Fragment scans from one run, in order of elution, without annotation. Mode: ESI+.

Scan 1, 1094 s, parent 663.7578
484.510 45 | 495.206 112 | 496.170 59 | 551.259 620 | 552.365 357 | 553.268 76 |
564.752 42 | 599.030 53 | 605.587 47 | 607.277 999 | 608.315 400 | 609.392 45 |
615.797 61 | 618.066 55 | 618.722 57 | 639.059 47 | 647.316 201 | 648.374 53

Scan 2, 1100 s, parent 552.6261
359.911 203 | 361.861 999 | 362.895 177 | 455.189 112 | 471.696 90 | 473.032 74 |
474.753 116 | 490.891 113 | 491.726 118 | 492.333 195 | 492.768 99 | 493.032 177 |
494.343 87 | 494.951 83 | 522.998 117 | 523.415 220 | 523.794 150 | 550.790 75

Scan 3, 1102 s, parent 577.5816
265.274 791 | 318.991 475 | 479.183 459 | 499.454 670 | 500.197 552 | 514.070 493 |
528.167 472 | 529.854 665 | 530.789 866 | 531.759 999 | 532.655 534 | 534.577 537 |
551.166 618 | 555.283 509 | 557.047 641 | 559.124 555 | 559.496 780 | 560.666 520

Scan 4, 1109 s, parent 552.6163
359.920 146 | 361.898 999 | 362.892 166 | 455.223 96 | 473.091 84 | 473.792 76 |
474.219 80 | 490.447 125 | 490.967 185 | 491.395 129 | 491.684 135 | 492.230 193 |
492.685 136 | 493.977 101 | 494.480 91 | 522.692 67 | 523.654 146 | 523.949 78

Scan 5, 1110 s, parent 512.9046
435.221 756 | 437.267 903 | 438.261 480 | 455.222 768 | 476.146 595 | 485.085 533 |
485.790 744 | 486.210 563 | 487.357 612 | 488.527 465 | 489.521 456 | 491.672 513 |
492.439 948 | 492.841 496 | 493.346 867 | 494.357 576 | 494.967 459 | 505.147 999

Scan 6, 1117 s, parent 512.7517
435.201 700 | 437.167 900 | 455.205 603 | 472.121 586 | 484.748 999 | 485.807 982 |
486.160 696 | 486.551 919 | 488.841 691 | 489.595 611 | 490.928 810 | 491.857 629 |
492.183 861 | 492.940 742 | 493.245 616 | 494.064 652 | 494.810 634 | 506.608 684

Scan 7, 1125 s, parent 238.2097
118.080 35 | 177.003 46 | 191.979 71 | 192.957 115 | 197.958 51 | 206.039 999 |
206.997 68 | 213.804 56 | 217.881 55 | 218.958 103 | 219.162 39 | 220.087 42 |
220.896 30 | 221.884 30 | 235.859 86 | 236.144 39

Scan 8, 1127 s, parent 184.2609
124.040 91 | 128.044 305 | 142.077 999 | 144.075 31 | 154.987 42 | 159.932 121

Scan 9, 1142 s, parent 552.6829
361.844 999 | 453.165 170 | 455.088 179 | 466.236 245 | 476.109 164 | 478.470 170 |
490.067 348 | 492.049 221 | 492.810 268 | 493.734 223 | 495.160 202 | 497.801 227 |
507.943 220 | 521.200 220 | 522.885 185 | 523.314 182 | 523.642 378 | 530.595 353

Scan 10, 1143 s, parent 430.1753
148.053 278 | 182.022 445 | 184.116 250 | 245.054 365 | 271.209 250 | 310.162 999 |
311.223 288 | 393.178 362 | 395.681 490 | 402.113 352 | 403.029 591 | 404.157 239 |
405.130 266 | 405.764 476 | 406.342 237 | 406.898 315 | 407.767 361 | 412.769 238

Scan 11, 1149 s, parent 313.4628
102.938 157 | 109.148 999 | 122.081 106 | 124.053 164 | 125.044 148 | 138.084 108 |
139.076 158 | 167.115 127 | 177.116 231 | 187.219 168 | 205.099 126 | 239.083 303 |
257.193 948 | 258.153 334 | 276.092 103 | 286.959 155 | 289.991 243 | 294.219 200

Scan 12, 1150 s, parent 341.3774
111.122 684 | 112.130 175 | 123.146 847 | 125.112 175 | 137.164 610 | 151.067 283 |
188.241 188 | 191.105 298 | 196.178 223 | 229.140 278 | 249.258 261 | 265.200 210 |
267.183 370 | 285.221 999 | 294.304 187 | 303.022 188 | 323.681 178 | 329.305 241

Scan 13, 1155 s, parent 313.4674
103.063 300 | 109.134 847 | 111.053 108 | 123.148 569 | 125.066 326 | 128.022 105 |
137.122 468 | 151.142 128 | 162.971 238 | 164.991 108 | 227.976 144 | 237.085 115 |
257.240 999 | 258.151 143 | 259.053 105 | 281.312 132 | 287.136 162 | 294.803 108

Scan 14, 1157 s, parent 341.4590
109.148 666 | 118.004 158 | 121.141 181 | 137.080 165 | 139.101 121 | 149.147 106 |
165.061 135 | 166.991 157 | 170.983 135 | 173.174 139 | 201.161 122 | 247.182 284 |
250.147 156 | 285.290 999 | 286.157 136 | 295.914 196 | 300.901 203 | 330.406 116

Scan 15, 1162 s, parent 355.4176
241.928 30 | 245.290 47 | 265.285 35 | 273.035 144 | 274.088 115 | 284.011 54 |
300.980 109 | 302.039 999 | 303.048 144 | 304.910 39 | 324.981 42 | 332.766 32 |
336.906 55 | 337.304 42 | 339.252 50

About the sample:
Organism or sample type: Fungi
Acquired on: amaZon X
Preparation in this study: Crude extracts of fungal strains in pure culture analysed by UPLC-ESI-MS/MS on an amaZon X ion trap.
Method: UPLC-ESI-MS/MS, amaZon X
Material: crude extract of pure fungal culture
Setting: root endosphere isolate
Project: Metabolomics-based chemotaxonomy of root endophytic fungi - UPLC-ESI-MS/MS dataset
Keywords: Endophytes, Fungi
